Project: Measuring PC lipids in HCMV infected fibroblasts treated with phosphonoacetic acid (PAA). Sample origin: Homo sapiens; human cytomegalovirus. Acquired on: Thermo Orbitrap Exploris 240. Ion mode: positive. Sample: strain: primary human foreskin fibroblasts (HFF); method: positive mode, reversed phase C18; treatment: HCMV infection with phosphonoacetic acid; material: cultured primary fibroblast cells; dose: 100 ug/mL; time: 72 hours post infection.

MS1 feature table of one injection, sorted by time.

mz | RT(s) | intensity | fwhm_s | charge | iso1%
238.1025 | 793 | 6.2e4 | 10 | - | -
729.6519 | 794 | 6.8e5 | 6 | 1 | 55
780.7591 | 794 | 5.1e5 | 6 | 1 | 56
794.7744 | 794 | 4.1e5 | 6 | 1 | 62
762.7123 | 794 | 1.9e5 | 6 | - | -
1119.9279 | 794 | 1.2e5 | 4 | 1 | 81
207.1856 | 794 | 8.8e4 | 34 | - | -
804.7596 | 794 | 8.7e4 | 4 | - | -
230.2114 | 794 | 8.5e4 | 39 | - | -
612.1820 | 794 | 7.9e4 | 26 | - | -
800.7279 | 795 | 2.6e5 | 5 | - | -
801.7306 | 795 | 2.5e5 | 6 | - | -
1068.9899 | 795 | 6.2e4 | 12 | - | -
946.8796 | 796 | 1.4e5 | 7 | 1 | 87
468.0052 | 796 | 8.6e4 | 64 | - | -
908.2584 | 796 | 8.5e4 | 36 | - | -
606.4725 | 796 | 6.1e4 | 4 | - | -
821.1905 | 796 | 6.0e4 | 12 | - | -
984.8951 | 797 | 2.1e5 | 10 | 1 | 84
890.8527 | 797 | 9.5e4 | 8 | 1 | 69
700.2538 | 797 | 7.0e4 | 7 | - | -
1026.9424 | 799 | 1.1e5 | 10 | - | -
251.1642 | 799 | 7.6e4 | 23 | - | -
834.8060 | 800 | 4.3e5 | 6 | 1 | 61
806.7746 | 800 | 3.0e5 | 7 | 1 | 76
755.6675 | 800 | 2.8e5 | 6 | 1 | 62
973.8996 | 800 | 1.2e5 | 5 | - | -
792.7591 | 801 | 5.6e5 | 7 | 1 | 68
992.9573 | 801 | 5.4e5 | 7 | 1 | 90
950.9107 | 801 | 5.3e5 | 6 | 1 | 59
978.9416 | 801 | 3.7e5 | 6 | 1 | 67
820.7904 | 801 | 2.7e5 | 6 | 1 | 61
964.9266 | 801 | 2.5e5 | 6 | 1 | 74
913.8190 | 801 | 1.8e5 | 6 | - | -
221.1173 | 801 | 1.0e5 | 16 | - | -
826.7435 | 802 | 1.6e5 | 6 | 1 | 82
972.8960 | 802 | 1.0e5 | 9 | - | -
705.4209 | 802 | 9.0e4 | 14 | - | -
738.5493 | 802 | 8.5e4 | 22 | - | -
444.4046 | 803 | 9.9e4 | 19 | - | -
498.2438 | 803 | 8.8e4 | 10 | - | -
872.6504 | 804 | 9.9e4 | 38 | - | -
209.1649 | 804 | 6.2e4 | 9 | - | -
1018.9723 | 805 | 5.0e5 | 8 | 1 | 60
976.9266 | 805 | 4.5e5 | 7 | 1 | 61
990.9423 | 805 | 3.1e5 | 6 | 1 | 50
1010.9110 | 805 | 9.3e4 | 17 | - | -
685.4351 | 805 | 8.5e4 | 52 | - | -
1092.3067 | 805 | 6.6e4 | 4 | - | -
939.8351 | 806 | 1.4e5 | 6 | - | -
562.4016 | 806 | 1.3e5 | 79 | - | -
489.3128 | 806 | 1.1e5 | 40 | - | -
718.8377 | 806 | 6.4e4 | 15 | - | -
220.2059 | 806 | 6.2e4 | 7 | - | -
819.5165 | 807 | 4.7e5 | 13 | 1 | 46
738.7119 | 807 | 1.6e5 | 4 | - | -
640.2977 | 807 | 1.5e5 | 13 | - | -
550.4102 | 807 | 8.5e4 | 16 | - | -
443.2196 | 807 | 7.8e4 | 14 | - | -
453.4780 | 807 | 7.3e4 | 8 | - | -
266.2227 | 807 | 7.1e4 | 14 | - | -
862.6469 | 807 | 6.7e4 | 15 | - | -
1002.9418 | 808 | 5.9e5 | 6 | 1 | 73
832.7905 | 808 | 4.6e5 | 5 | 1 | 58
781.6830 | 808 | 3.8e5 | 6 | 1 | 66
1016.9575 | 808 | 3.1e5 | 8 | 1 | 72
835.2392 | 808 | 1.3e5 | 14 | - | -
981.8244 | 808 | 1.3e5 | 6 | - | -
300.0721 | 808 | 9.0e4 | 12 | - | -
205.0860 | 808 | 6.5e4 | 12 | - | -
860.8218 | 809 | 7.8e5 | 5 | 1 | 55
1044.9892 | 809 | 7.5e5 | 7 | 1 | 62
1030.9731 | 809 | 4.4e5 | 8 | 1 | 84
846.8060 | 809 | 3.5e5 | 5 | 1 | 72
803.7393 | 809 | 1.8e5 | 6 | - | -
797.6575 | 809 | 1.3e5 | 4 | - | -
306.2904 | 809 | 8.0e4 | 78 | - | -
965.8510 | 810 | 1.3e5 | 9 | 1 | 92
907.2602 | 810 | 9.5e4 | 112 | - | -
558.4516 | 811 | 8.0e4 | 24 | - | -
230.2115 | 811 | 7.1e4 | 9 | - | -
821.1909 | 811 | 6.1e4 | 11 | - | -
991.8664 | 812 | 9.8e4 | 6 | - | -
258.2700 | 812 | 8.5e4 | 6 | - | -
986.9107 | 813 | 8.0e5 | 8 | 1 | 74
1071.0056 | 813 | 4.1e5 | 8 | 1 | 70
1028.9585 | 813 | 3.1e5 | 9 | 1 | 88
1056.9890 | 813 | 2.7e5 | 7 | 1 | 64
1042.9740 | 813 | 2.5e5 | 7 | 1 | 63
764.7278 | 813 | 1.6e5 | 6 | - | -
536.1653 | 813 | 6.0e4 | 12 | - | -
626.2822 | 814 | 8.3e4 | 6 | - | -
802.7436 | 814 | 2.6e5 | 6 | - | -
989.9206 | 814 | 6.8e4 | 8 | - | -
908.2594 | 814 | 6.5e4 | 7 | - | -
844.7903 | 815 | 1.6e5 | 4 | - | -
948.8949 | 815 | 1.1e5 | 5 | 1 | 93
560.8709 | 815 | 7.8e4 | 13 | - | -
262.1518 | 815 | 7.1e4 | 29 | - | -
236.1726 | 816 | 8.7e4 | 81 | - | -
591.4367 | 816 | 8.5e4 | 47 | - | -
498.2437 | 816 | 7.8e4 | 10 | - | -
238.1025 | 816 | 7.2e4 | 7 | - | -
1054.9747 | 816 | 6.2e4 | 9 | - | -
922.8574 | 817 | 3.9e5 | 5 | 1 | 54
1012.9263 | 817 | 1.6e5 | 10 | 1 | 70
482.0208 | 817 | 8.7e4 | 9 | - | -
438.3786 | 818 | 9.1e4 | 22 | - | -
707.4910 | 818 | 8.5e4 | 27 | - | -
1097.0202 | 818 | 7.7e4 | 8 | - | -
974.9115 | 819 | 2.6e5 | 7 | 1 | 67
533.4393 | 819 | 1.1e5 | 18 | - | -
614.4835 | 819 | 9.6e4 | 26 | - | -
515.4243 | 819 | 7.3e4 | 6 | - | -
828.7591 | 820 | 3.0e5 | 5 | 1 | 75
1148.9628 | 820 | 2.5e5 | 5 | - | -
1147.9594 | 820 | 2.1e5 | 5 | - | -
1492.3773 | 820 | 1.8e5 | 5 | - | -
990.9214 | 820 | 1.6e5 | 4 | - | -
610.6244 | 820 | 9.7e4 | 69 | - | -
512.4154 | 820 | 9.6e4 | 29 | - | -
530.4203 | 820 | 8.2e4 | 36 | - | -
651.8666 | 820 | 7.0e4 | 13 | - | -
948.8720 | 821 | 4.2e5 | 5 | 1 | 53
1487.4204 | 821 | 3.6e5 | 5 | 1 | 142
773.6573 | 821 | 3.6e5 | 7 | 1 | 49
318.2445 | 822 | 1.1e5 | 36 | - | -
574.4463 | 822 | 9.1e4 | 13 | - | -
779.5933 | 822 | 7.5e4 | 14 | - | -
547.4182 | 822 | 6.4e4 | 7 | - | -
468.3886 | 823 | 8.6e4 | 14 | - | -
700.2541 | 823 | 7.4e4 | 14 | - | -
467.3826 | 823 | 7.3e4 | 19 | - | -
936.8949 | 824 | 3.7e5 | 6 | 1 | 70
848.8215 | 824 | 3.0e5 | 6 | 1 | 83
1020.9874 | 824 | 2.2e5 | 7 | 1 | 60
1000.9270 | 824 | 1.2e5 | 7 | - | -
324.2467 | 824 | 8.1e4 | 56 | - | -
820.7905 | 825 | 6.6e5 | 7 | 1 | 63
862.8365 | 825 | 5.5e5 | 7 | 1 | 65
978.9425 | 825 | 1.8e5 | 6 | 1 | 73
806.7574 | 825 | 1.2e5 | 6 | - | -
960.8927 | 825 | 6.8e4 | 11 | - | -
834.8060 | 826 | 4.2e5 | 6 | 1 | 59
783.6988 | 826 | 4.0e5 | 7 | 1 | 76
467.4936 | 826 | 9.6e4 | 33 | - | -
394.3466 | 826 | 9.3e4 | 31 | - | -
800.6760 | 826 | 7.9e4 | 4 | - | -
1004.9577 | 827 | 4.9e5 | 7 | 1 | 81
1018.9735 | 827 | 4.0e5 | 8 | 1 | 70
967.8665 | 827 | 1.9e5 | 7 | 1 | 44
724.5336 | 827 | 1.1e5 | 70 | - | -
213.2043 | 827 | 7.2e4 | 20 | - | -
536.1652 | 827 | 6.4e4 | 7 | - | -
1047.0039 | 828 | 6.6e5 | 8 | 1 | 84
1032.9862 | 828 | 4.9e5 | 9 | 1 | 48
854.7753 | 828 | 1.7e5 | 7 | 1 | 80
240.2322 | 828 | 7.4e4 | 19 | - | -
626.2822 | 829 | 9.5e4 | 24 | - | -
207.1856 | 830 | 7.6e4 | 11 | - | -
1030.9734 | 831 | 7.7e5 | 8 | 1 | 69
1059.0041 | 831 | 5.2e5 | 8 | 1 | 74
1044.9892 | 831 | 5.0e5 | 7 | 1 | 69
993.8826 | 831 | 2.2e5 | 7 | 1 | 70
531.4620 | 831 | 8.7e4 | 62 | - | -
1009.8559 | 831 | 8.6e4 | 8 | - | -
766.7435 | 833 | 4.1e5 | 5 | 1 | 42
1071.0059 | 833 | 2.4e5 | 8 | 1 | 60
808.7907 | 833 | 2.4e5 | 5 | 1 | 59
805.7630 | 833 | 2.1e5 | 5 | - | -
850.8377 | 833 | 2.0e5 | 5 | - | -
851.8410 | 833 | 1.8e5 | 4 | - | -
771.6997 | 833 | 1.6e5 | 5 | - | -
846.8064 | 833 | 1.2e5 | 6 | - | -
790.5587 | 833 | 7.9e4 | 39 | - | -
888.8531 | 833 | 6.9e4 | 4 | - | -
547.4181 | 833 | 6.2e4 | 13 | - | -
1099.0357 | 834 | 4.0e5 | 7 | 1 | 87
1056.9894 | 834 | 3.9e5 | 6 | 1 | 59
1085.0214 | 834 | 2.5e5 | 7 | 1 | 68
804.7591 | 834 | 2.1e5 | 5 | - | -
1019.8987 | 834 | 1.3e5 | 4 | 1 | 79
760.5843 | 834 | 1.2e5 | 26 | - | -
823.8096 | 834 | 8.1e4 | 4 | - | -
738.5493 | 834 | 7.1e4 | 12 | - | -
488.8723 | 835 | 1.2e5 | 63 | - | -
872.6508 | 836 | 9.0e4 | 26 | - | -
612.1825 | 837 | 8.3e4 | 12 | - | -
473.4393 | 837 | 8.2e4 | 7 | - | -
976.9267 | 838 | 1.7e5 | 7 | 1 | 54
778.5539 | 838 | 1.2e5 | 14 | - | -
371.1013 | 838 | 6.9e4 | 8 | - | -
792.7599 | 838 | 6.5e4 | 9 | - | -
575.1747 | 838 | 6.4e4 | 11 | - | -
1004.9933 | 838 | 6.2e4 | 4 | - | -
562.4463 | 839 | 9.3e4 | 13 | - | -
920.9005 | 839 | 9.2e4 | 7 | - | -
1040.9582 | 839 | 9.0e4 | 9 | 1 | 94
1087.0332 | 840 | 1.6e5 | 11 | - | -
830.7751 | 840 | 1.4e5 | 4 | - | -
685.4354 | 840 | 6.1e4 | 6 | - | -
700.2530 | 840 | 6.1e4 | 8 | - | -
950.8884 | 840 | 1.5e5 | 5 | - | -
531.4621 | 840 | 1.0e5 | 47 | - | -
908.2591 | 840 | 8.5e4 | 10 | - | -
590.4776 | 841 | 1.4e5 | 45 | - | -
946.9166 | 841 | 1.3e5 | 4 | - | -
221.1172 | 841 | 8.7e4 | 67 | - | -
762.2186 | 841 | 6.6e4 | 10 | - | -
1002.9420 | 842 | 1.8e5 | 9 | 1 | 60
240.2322 | 842 | 1.0e5 | 23 | - | -
248.0255 | 842 | 1.0e5 | 31 | - | -
577.4208 | 842 | 9.8e4 | 66 | - | -
759.6988 | 843 | 2.5e5 | 6 | 1 | 71
890.8904 | 843 | 1.3e5 | 8 | 1 | 74
559.4935 | 843 | 1.1e5 | 100 | - | -
680.7028 | 843 | 9.7e4 | 66 | - | -
496.4198 | 843 | 8.2e4 | 10 | - | -
625.2359 | 843 | 7.2e4 | 23 | - | -
796.7903 | 844 | 4.6e5 | 6 | 1 | 64
754.7433 | 844 | 3.3e5 | 6 | 1 | 63
810.8068 | 844 | 2.4e5 | 5 | 1 | 82
738.5496 | 844 | 1.0e5 | 16 | - | -
912.8539 | 844 | 7.3e4 | 5 | - | -
1543.4845 | 845 | 5.0e5 | 5 | 1 | 129
856.7906 | 845 | 4.4e5 | 5 | 1 | 74
801.6887 | 845 | 3.6e5 | 6 | 1 | 45
1175.9911 | 845 | 2.4e5 | 5 | 1 | 114
763.7327 | 845 | 1.8e5 | 8 | - | -
1519.4776 | 845 | 1.6e5 | 5 | - | -
898.8369 | 845 | 1.2e5 | 5 | - | -
778.5899 | 845 | 1.1e5 | 21 | - | -
230.2114 | 845 | 1.1e5 | 15 | - | -
592.4571 | 845 | 1.0e5 | 12 | - | -
800.5941 | 845 | 7.0e4 | 20 | - | -
718.8369 | 845 | 6.3e4 | 13 | - | -
807.7705 | 846 | 6.2e5 | 5 | 1 | 54
964.9260 | 846 | 5.7e5 | 6 | 1 | 80
1035.0007 | 846 | 2.1e5 | 8 | 1 | 62
1549.4426 | 846 | 2.1e5 | 4 | - | -
906.2593 | 846 | 1.1e5 | 44 | - | -
515.8910 | 846 | 1.1e5 | 42 | - | -
582.8622 | 846 | 9.4e4 | 54 | - | -
1028.9576 | 846 | 8.8e4 | 6 | - | -
468.3890 | 846 | 8.1e4 | 17 | - | -
574.4462 | 846 | 7.6e4 | 27 | - | -
1006.9738 | 847 | 2.3e5 | 6 | 1 | 72
1020.9894 | 847 | 1.4e5 | 5 | 1 | 95
654.3134 | 847 | 1.4e5 | 129 | - | -
425.4463 | 847 | 1.2e5 | 30 | - | -
498.2438 | 847 | 1.1e5 | 13 | - | -
300.0721 | 847 | 9.7e4 | 21 | - | -
687.2016 | 847 | 9.7e4 | 50 | - | -
530.4204 | 847 | 8.9e4 | 22 | - | -
1075.0357 | 848 | 7.2e5 | 8 | 1 | 67
995.8968 | 849 | 1.6e5 | 8 | - | -
1032.9891 | 850 | 5.2e5 | 7 | 1 | 75
1061.0188 | 850 | 4.6e5 | 9 | 1 | 57
1047.0043 | 850 | 3.5e5 | 7 | 1 | 75
848.8221 | 850 | 1.8e5 | 6 | 1 | 56
890.8670 | 850 | 1.6e5 | 4 | - | -
761.2203 | 850 | 1.4e5 | 18 | 1 | 44
533.4392 | 850 | 1.0e5 | 59 | - | -
862.8377 | 850 | 9.3e4 | 6 | - | -
482.0208 | 850 | 7.5e4 | 5 | - | -
806.7746 | 851 | 3.2e5 | 5 | - | -
1073.0212 | 851 | 2.9e5 | 7 | 1 | 82
705.4214 | 851 | 7.5e4 | 10 | - | -
1101.0518 | 852 | 5.7e5 | 7 | 1 | 68
1059.0044 | 852 | 4.4e5 | 8 | 1 | 84
882.8059 | 852 | 2.1e5 | 5 | 1 | 53
1021.9140 | 852 | 1.5e5 | 5 | - | -
591.4361 | 852 | 9.6e4 | 12 | - | -
811.7301 | 852 | 9.0e4 | 4 | - | -
251.1640 | 852 | 7.9e4 | 13 | - | -
1087.0354 | 853 | 3.0e5 | 8 | 1 | 86
230.2114 | 853 | 8.5e4 | 16 | - | -
383.3676 | 853 | 7.8e4 | 6 | - | -
1086.0241 | 854 | 1.0e5 | 6 | - | -
1037.8869 | 854 | 8.5e4 | 7 | - | -
209.1648 | 855 | 6.2e4 | 9 | - | -
1042.9732 | 856 | 3.5e5 | 7 | 1 | 88
1127.0666 | 856 | 1.9e5 | 6 | 1 | 59
1113.0511 | 856 | 1.2e5 | 7 | 1 | 54
1099.0367 | 856 | 9.3e4 | 7 | - | -
719.4352 | 856 | 7.2e4 | 12 | - | -
1085.0209 | 857 | 1.4e5 | 6 | - | -
833.7938 | 857 | 1.2e5 | 5 | - | -
878.8684 | 857 | 1.1e5 | 5 | - | -
832.7907 | 857 | 9.7e4 | 5 | - | -
614.4833 | 857 | 8.8e4 | 8 | - | -
575.1749 | 857 | 8.6e4 | 34 | - | -
217.1071 | 857 | 7.6e4 | 36 | - | -
211.1936 | 857 | 7.5e4 | 17 | - | -
556.4416 | 857 | 7.4e4 | 13 | - | -
794.7747 | 858 | 2.4e5 | 6 | 1 | 79
422.3265 | 858 | 8.5e4 | 25 | - | -
800.5937 | 858 | 7.6e4 | 7 | - | -
453.3669 | 860 | 1.3e5 | 34 | - | -
1004.9577 | 860 | 9.3e4 | 6 | 1 | 80
624.8466 | 860 | 8.9e4 | 38 | - | -
948.9321 | 860 | 8.6e4 | 4 | - | -
1031.9777 | 860 | 6.6e4 | 6 | - | -
444.4046 | 861 | 1.1e5 | 67 | - | -
238.1025 | 861 | 6.2e4 | 12 | - | -
517.4464 | 862 | 9.5e4 | 21 | - | -
859.8094 | 863 | 2.0e5 | 5 | - | -
858.8061 | 863 | 1.8e5 | 5 | - | -
489.3131 | 863 | 1.0e5 | 49 | - | -
355.0697 | 863 | 7.5e4 | 28 | - | -
1353.3737 | 863 | 6.2e4 | 5 | - | -
431.2376 | 864 | 7.7e4 | 22 | - | -
482.0204 | 864 | 7.5e4 | 16 | - | -
779.5932 | 864 | 7.1e4 | 22 | - | -
496.4202 | 864 | 6.7e4 | 8 | - | -
262.1519 | 865 | 7.8e4 | 16 | - | -
651.8662 | 866 | 6.9e4 | 16 | - | -
992.9572 | 867 | 3.6e5 | 5 | 1 | 57
1281.0523 | 867 | 3.0e5 | 6 | 1 | 102
1049.0220 | 867 | 1.3e5 | 6 | - | -
213.2042 | 867 | 8.3e4 | 21 | - | -
574.4464 | 867 | 8.0e4 | 17 | - | -
1352.1364 | 867 | 7.6e4 | 4 | - | -
782.7749 | 868 | 7.8e5 | 5 | 1 | 48
824.8218 | 868 | 7.6e5 | 5 | 1 | 75
866.8683 | 868 | 7.6e5 | 5 | 1 | 66
787.7300 | 868 | 4.9e5 | 6 | 1 | 67
838.8376 | 868 | 4.5e5 | 6 | 1 | 62
1077.0499 | 868 | 1.7e5 | 7 | 1 | 70
592.4571 | 868 | 7.7e4 | 12 | - | -
606.4727 | 868 | 7.1e4 | 8 | - | -
800.5938 | 868 | 6.6e4 | 13 | - | -
892.8842 | 869 | 6.0e5 | 6 | 1 | 76
864.8530 | 869 | 4.7e5 | 6 | 1 | 70
1103.0671 | 869 | 2.3e5 | 7 | 1 | 80
884.8221 | 869 | 1.8e5 | 4 | 1 | 50
485.4676 | 869 | 1.1e5 | 10 | - | -
680.7028 | 869 | 8.3e4 | 27 | - | -
497.3812 | 869 | 8.0e4 | 18 | - | -
491.3926 | 869 | 7.3e4 | 15 | - | -
236.1725 | 869 | 7.3e4 | 32 | - | -
668.6932 | 869 | 7.0e4 | 7 | - | -
298.2113 | 869 | 6.8e4 | 12 | - | -
850.8375 | 870 | 7.4e5 | 6 | 1 | 69
1018.9732 | 870 | 4.9e5 | 8 | 1 | 82
813.7453 | 870 | 4.1e5 | 5 | 1 | 67
878.8688 | 870 | 3.6e5 | 6 | 1 | 58
1061.0210 | 870 | 2.3e5 | 6 | 1 | 69
1089.0498 | 870 | 2.0e5 | 6 | 1 | 83
835.8060 | 870 | 1.9e5 | 10 | 1 | 41
1075.0360 | 870 | 1.9e5 | 5 | 1 | 52
558.4515 | 870 | 8.7e4 | 54 | - | -
906.2592 | 871 | 9.8e4 | 67 | - | -
496.4201 | 871 | 8.0e4 | 7 | - | -
1044.9891 | 872 | 4.6e5 | 7 | 1 | 71
1129.0819 | 872 | 2.5e5 | 6 | 1 | 64
1087.0372 | 872 | 2.2e5 | 7 | 1 | 65
1115.0666 | 872 | 1.3e5 | 5 | 1 | 72
1101.0526 | 872 | 1.3e5 | 6 | 1 | 98
211.1936 | 872 | 8.7e4 | 13 | - | -
562.4462 | 873 | 1.2e5 | 13 | - | -
240.2322 | 873 | 8.2e4 | 15 | - | -
738.5497 | 873 | 7.8e4 | 23 | - | -
760.8210 | 873 | 6.2e4 | 6 | - | -
549.2408 | 874 | 1.7e5 | 28 | - | -
306.2903 | 874 | 8.7e4 | 23 | - | -
1071.0064 | 875 | 2.1e5 | 6 | 1 | 94
834.8059 | 875 | 1.9e5 | 6 | - | -
1113.0533 | 875 | 9.4e4 | 4 | - | -
1131.0902 | 875 | 9.2e4 | 5 | - | -
238.1670 | 876 | 7.4e4 | 8 | - | -
699.2560 | 877 | 1.1e5 | 24 | - | -
612.1829 | 877 | 6.2e4 | 11 | - | -
473.4394 | 878 | 8.0e4 | 36 | - | -
862.6474 | 878 | 7.6e4 | 19 | - | -
760.5842 | 878 | 7.4e4 | 9 | - | -
394.3465 | 879 | 8.4e4 | 21 | - | -
266.2227 | 879 | 6.4e4 | 22 | - | -
860.8218 | 880 | 1.6e5 | 6 | 1 | 75
908.2582 | 880 | 8.4e4 | 42 | - | -
209.0808 | 880 | 8.3e4 | 31 | - | -
536.1650 | 880 | 7.4e4 | 14 | - | -
822.8056 | 881 | 1.3e5 | 6 | 1 | 53
562.4464 | 881 | 1.0e5 | 8 | - | -
530.4204 | 881 | 8.0e4 | 31 | - | -
207.1856 | 881 | 6.9e4 | 18 | - | -
468.0050 | 882 | 9.9e4 | 52 | - | -
210.1853 | 882 | 8.1e4 | 13 | - | -
1263.1871 | 883 | 1.2e5 | 5 | 1 | 108
687.2020 | 884 | 8.0e4 | 24 | - | -
211.1936 | 885 | 8.0e4 | 9 | - | -
821.1910 | 885 | 7.6e4 | 9 | - | -
251.1642 | 885 | 7.2e4 | 23 | - | -
712.4864 | 886 | 7.1e4 | 28 | - | -
685.4355 | 886 | 7.0e4 | 25 | - | -
651.8661 | 886 | 6.5e4 | 12 | - | -
762.2182 | 887 | 7.1e4 | 8 | - | -
560.4958 | 887 | 6.0e4 | 17 | - | -
213.2042 | 888 | 7.1e4 | 17 | - | -
624.8469 | 889 | 8.7e4 | 18 | - | -
